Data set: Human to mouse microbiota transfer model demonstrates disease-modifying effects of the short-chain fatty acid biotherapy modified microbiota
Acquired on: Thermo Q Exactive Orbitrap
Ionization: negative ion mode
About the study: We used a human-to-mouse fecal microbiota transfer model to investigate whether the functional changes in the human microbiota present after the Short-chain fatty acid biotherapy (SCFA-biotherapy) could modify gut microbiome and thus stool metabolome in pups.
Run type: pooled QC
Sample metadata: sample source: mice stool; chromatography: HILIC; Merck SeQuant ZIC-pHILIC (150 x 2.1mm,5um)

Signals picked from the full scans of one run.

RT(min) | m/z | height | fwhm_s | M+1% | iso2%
5.96 | 597.1449 | 5.6e5 | 68 | - | -
5.96 | 287.0565 | 3.5e5 | 43 | - | -
5.96 | 250.6592 | 3.5e5 | 24 | - | -
5.96 | 305.6263 | 2.7e5 | 22 | - | -
5.97 | 121.0581 | 5.1e5 | 18 | - | -
5.97 | 356.1464 | 2.8e5 | 12 | - | -
6.00 | 315.0984 | 4.9e5 | 16 | - | -
6.00 | 216.0334 | 4.8e5 | 16 | - | -
6.02 | 399.1918 | 7.6e5 | 17 | - | -
6.02 | 540.2553 | 3.2e5 | 16 | - | -
6.02 | 318.1668 | 2.8e5 | 38 | - | -
6.03 | 115.0763 | 9.4e5 | 11 | - | -
6.03 | 377.1964 | 5.9e5 | 19 | - | -
6.03 | 189.0766 | 5.8e5 | 79 | - | -
6.05 | 229.1556 | 1.4e6 | 15 | - | -
6.05 | 295.1295 | 1.2e6 | 22 | - | -
6.05 | 209.0818 | 1.1e6 | 13 | - | -
6.05 | 225.1132 | 7.2e5 | 18 | - | -
6.05 | 232.0627 | 4.3e5 | 16 | - | -
6.05 | 207.0665 | 3.9e5 | 57 | - | -
6.05 | 338.1242 | 3.5e5 | 50 | - | -
6.05 | 170.0822 | 3.4e5 | 56 | - | -
6.05 | 300.1927 | 3.1e5 | 17 | - | -
6.05 | 327.1049 | 2.9e5 | 25 | - | -
6.05 | 279.1352 | 2.8e5 | 67 | - | -
6.05 | 150.0559 | 2.7e5 | 48 | - | -
6.06 | 303.0900 | 1.7e6 | 8 | - | -
6.06 | 138.0559 | 6.0e5 | 11 | - | -
6.06 | 163.0398 | 5.7e5 | 9 | - | -
6.06 | 381.1914 | 5.1e5 | 15 | - | -
6.06 | 316.1876 | 4.0e5 | 8 | - | -
6.06 | 219.1236 | 3.4e5 | 32 | - | -
6.06 | 153.0556 | 3.3e5 | 52 | - | -
6.06 | 369.1182 | 2.9e5 | 10 | - | -
6.06 | 199.0975 | 2.8e5 | 19 | - | -
6.06 | 427.2329 | 2.7e5 | 11 | - | -
6.06 | 149.0606 | 2.6e5 | 32 | - | -
6.08 | 289.1112 | 1.1e6 | 8 | - | -
6.08 | 195.0296 | 8.4e5 | 16 | - | -
6.08 | 257.1384 | 8.2e5 | 12 | - | -
6.08 | 301.0562 | 7.5e5 | 14 | - | -
6.08 | 297.0972 | 5.7e5 | 8 | - | -
6.08 | 298.0693 | 5.3e5 | 60 | - | -
6.08 | 265.0917 | 5.2e5 | 49 | - | -
6.08 | 258.1441 | 3.9e5 | 64 | - | -
6.08 | 343.1513 | 3.8e5 | 12 | - | -
6.08 | 298.0928 | 3.4e5 | 54 | - | -
6.08 | 206.0818 | 2.8e5 | 11 | - | -
6.08 | 167.0200 | 2.7e5 | 10 | - | -
6.08 | 152.0352 | 2.7e5 | 24 | - | -
6.09 | 256.0648 | 1.4e6 | 13 | - | -
6.09 | 267.0510 | 1.3e6 | 85 | - | -
6.09 | 174.9857 | 8.0e5 | 10 | - | -
6.09 | 183.0660 | 4.6e5 | 17 | - | -
6.09 | 150.0195 | 4.2e5 | 11 | - | -
6.09 | 224.0563 | 3.6e5 | 64 | - | -
6.09 | 380.0994 | 3.2e5 | 56 | - | -
6.09 | 248.0576 | 2.7e5 | 42 | - | -
6.11 | 243.0512 | 7.0e5 | 14 | - | -
6.11 | 255.0665 | 4.2e5 | 21 | - | -
6.11 | 269.1026 | 3.6e5 | 29 | - | -
6.11 | 394.1135 | 3.5e5 | 19 | - | -
6.11 | 284.0775 | 2.8e5 | 50 | - | -
6.12 | 362.1241 | 3.1e5 | 31 | - | -
6.12 | 351.1080 | 3.0e5 | 40 | - | -
6.14 | 285.0609 | 8.5e5 | 22 | - | -
6.14 | 340.1035 | 3.0e5 | 41 | - | -
6.14 | 243.1598 | 2.8e5 | 12 | - | -
6.14 | 322.1289 | 2.8e5 | 19 | - | -
6.14 | 385.1133 | 2.7e5 | 22 | - | -
6.14 | 184.0977 | 2.7e5 | 17 | - | -
6.15 | 144.9753 | 9.2e5 | 130 | - | -
6.15 | 144.0453 | 6.5e5 | 30 | - | -
6.15 | 114.0558 | 5.0e5 | 50 | - | -
6.15 | 263.0704 | 3.6e5 | 12 | - | -
6.15 | 287.1276 | 3.3e5 | 34 | - | -
6.17 | 237.0403 | 1.7e6 | 20 | - | -
6.17 | 267.0298 | 1.1e6 | 82 | - | -
6.17 | 203.0559 | 8.7e5 | 31 | - | -
6.17 | 188.0927 | 3.7e5 | 80 | - | -
6.17 | 367.1508 | 3.0e5 | 15 | - | -
6.17 | 236.0924 | 3.0e5 | 44 | - | -
6.17 | 415.1862 | 3.0e5 | 64 | - | -
6.17 | 174.0228 | 2.7e5 | 12 | - | -
6.18 | 100.9854 | 1.9e6 | 130 | - | -
6.18 | 137.0607 | 4.6e5 | 16 | - | -
6.18 | 193.0169 | 4.2e5 | 12 | - | -
6.18 | 283.1299 | 2.6e5 | 13 | - | -
6.20 | 131.0712 | 1.9e6 | 16 | - | -
6.20 | 164.0352 | 3.9e5 | 19 | - | -
6.23 | 307.0717 | 4.5e5 | 24 | - | -
6.23 | 202.0178 | 2.9e5 | 22 | - | -
6.25 | 242.0663 | 6.3e5 | 64 | - | -
6.25 | 283.0622 | 3.3e5 | 53 | - | -
6.28 | 247.1191 | 7.0e5 | 79 | - | -
6.29 | 269.0345 | 5.0e5 | 9 | - | -
6.37 | 106.0409 | 6.8e5 | 4 | - | -
6.44 | 290.1360 | 1.5e6 | 35 | 11 | -
6.44 | 94.9804 | 1.5e6 | 122 | - | -
6.47 | 163.0399 | 2.8e5 | 17 | - | -
6.49 | 303.0900 | 6.9e5 | 13 | - | -
6.49 | 482.2517 | 3.0e5 | 24 | - | -
6.50 | 565.2831 | 3.3e5 | 27 | - | -
6.50 | 453.2811 | 3.1e5 | 40 | - | -
6.59 | 289.1113 | 4.9e5 | 9 | - | -
6.59 | 289.1282 | 4.5e5 | 36 | - | -
6.59 | 122.9674 | 2.7e5 | 73 | - | -
6.61 | 248.0926 | 4.2e5 | 15 | - | -
6.62 | 424.2466 | 4.4e5 | 38 | - | -
6.62 | 269.0153 | 2.7e5 | 21 | - | -
6.64 | 290.6374 | 6.3e5 | 28 | - | -
6.64 | 174.0228 | 3.2e5 | 12 | - | -
6.66 | 438.2618 | 1.8e6 | 39 | 29 | -
6.66 | 263.0703 | 2.8e5 | 12 | - | -
6.67 | 106.0409 | 2.7e6 | 5 | - | -
6.69 | 131.0712 | 1.6e6 | 13 | - | -
6.69 | 256.0649 | 7.8e5 | 11 | - | -
6.69 | 91.0219 | 4.5e5 | 14 | - | -
6.69 | 101.0242 | 3.1e5 | 103 | - | -
6.73 | 270.0700 | 2.6e6 | 59 | - | -
6.73 | 353.0491 | 4.7e5 | 34 | - | -
6.82 | 87.0450 | 2.0e6 | 23 | - | -
6.88 | 191.0018 | 2.8e5 | 77 | - | -
6.91 | 87.0449 | 2.2e6 | 6 | - | -
6.93 | 304.1168 | 7.0e5 | 24 | 38 | -
6.96 | 94.9804 | 1.4e6 | 18 | - | -
6.96 | 108.9960 | 4.8e5 | 72 | - | -
7.01 | 106.0409 | 2.7e6 | 4 | - | -
7.01 | 109.0405 | 5.2e5 | 6 | - | -
7.02 | 516.2855 | 3.1e5 | 28 | - | -
7.04 | 295.1551 | 3.0e5 | 25 | - | -
7.05 | 135.9708 | 1.2e6 | 42 | - | -
7.15 | 145.0514 | 2.1e6 | 4 | - | -
7.15 | 157.0512 | 1.1e6 | 4 | - | -
7.15 | 131.0357 | 1.0e6 | 6 | - | -
7.15 | 147.0671 | 9.8e5 | 5 | - | -
7.15 | 123.0562 | 9.3e5 | 4 | - | -
7.15 | 159.0670 | 8.9e5 | 7 | - | -
7.15 | 175.0615 | 6.0e5 | 4 | - | -
7.15 | 211.0718 | 2.7e5 | 23 | - | -
7.19 | 87.0449 | 2.2e6 | 15 | - | -
7.21 | 157.1232 | 4.0e5 | 38 | - | -
7.21 | 284.2675 | 2.8e5 | 60 | - | -
7.22 | 568.3021 | 1.6e6 | 28 | - | -
7.33 | 143.1075 | 6.6e5 | 36 | - | -
7.33 | 294.1790 | 4.6e5 | 42 | - | -
7.33 | 203.1286 | 3.7e5 | 7 | - | -
7.34 | 221.1544 | 3.0e5 | 26 | - | -
7.36 | 199.1700 | 3.9e5 | 38 | - | -
7.36 | 122.0246 | 3.3e5 | 28 | - | -
7.36 | 163.0620 | 3.2e5 | 12 | - | -
7.37 | 94.9804 | 1.5e6 | 11 | - | -
7.42 | 109.0405 | 9.1e5 | 8 | - | -
7.44 | 293.1755 | 2.5e6 | 46 | - | -
7.44 | 94.9804 | 1.7e6 | 8 | - | -
7.44 | 500.3089 | 3.1e5 | 25 | - | -
7.44 | 606.4079 | 3.0e5 | 17 | - | -
7.44 | 228.2047 | 2.8e5 | 24 | - | -
7.45 | 281.1292 | 1.8e6 | 13 | - | -
7.45 | 298.1324 | 1.2e6 | 17 | 41 | -
7.45 | 267.0297 | 5.8e5 | 14 | - | -
7.45 | 115.0762 | 4.4e5 | 8 | - | -
7.47 | 284.6468 | 8.4e5 | 28 | - | -
7.47 | 569.3005 | 5.8e5 | 21 | - | -
7.47 | 330.2031 | 5.4e5 | 8 | - | -
7.47 | 315.0987 | 4.9e5 | 11 | - | -
7.47 | 292.9970 | 4.8e5 | 5 | - | -
7.47 | 498.2892 | 3.8e5 | 12 | - | -
7.47 | 209.0121 | 3.5e5 | 7 | - | -
7.48 | 611.2555 | 1.7e6 | 7 | 46 | -
7.48 | 273.1704 | 1.2e6 | 5 | - | -
7.48 | 202.0178 | 1.1e6 | 6 | - | -
7.48 | 297.1453 | 8.3e5 | 5 | - | -
7.48 | 300.1926 | 6.4e5 | 6 | - | -
7.48 | 327.1352 | 6.2e5 | 6 | - | -
7.48 | 446.1564 | 5.6e5 | 7 | - | -
7.48 | 387.1555 | 5.2e5 | 5 | - | -
7.48 | 275.1304 | 5.0e5 | 5 | - | -
7.48 | 528.2616 | 4.7e5 | 5 | - | -
7.48 | 378.1998 | 3.7e5 | 6 | - | -
7.50 | 465.3218 | 1.1e6 | 5 | - | -
7.50 | 264.1382 | 9.6e5 | 5 | - | -
7.50 | 232.0593 | 8.6e5 | 4 | - | -
7.50 | 281.6319 | 6.9e5 | 16 | - | -
7.50 | 324.1570 | 5.8e5 | 5 | - | -
7.50 | 283.0965 | 5.3e5 | 6 | - | -
7.50 | 253.1078 | 4.8e5 | 5 | - | -
7.50 | 238.0442 | 4.7e5 | 5 | - | -
7.50 | 619.2980 | 4.7e5 | 6 | - | -
7.50 | 316.6355 | 4.6e5 | 10 | - | -
7.51 | 471.2412 | 1.6e6 | 14 | - | -
7.51 | 235.6190 | 1.1e6 | 5 | - | -
7.51 | 164.1129 | 7.4e5 | 4 | - | -
7.51 | 341.1965 | 5.0e5 | 6 | - | -
7.53 | 580.3263 | 9.8e5 | 5 | - | -
7.53 | 491.2863 | 7.4e5 | 5 | - | -
7.53 | 170.9755 | 5.5e5 | 6 | - | -
7.54 | 556.3245 | 2.4e6 | 5 | - | -
7.56 | 215.0480 | 2.8e6 | 10 | - | -
7.56 | 171.1025 | 2.7e6 | 15 | - | -
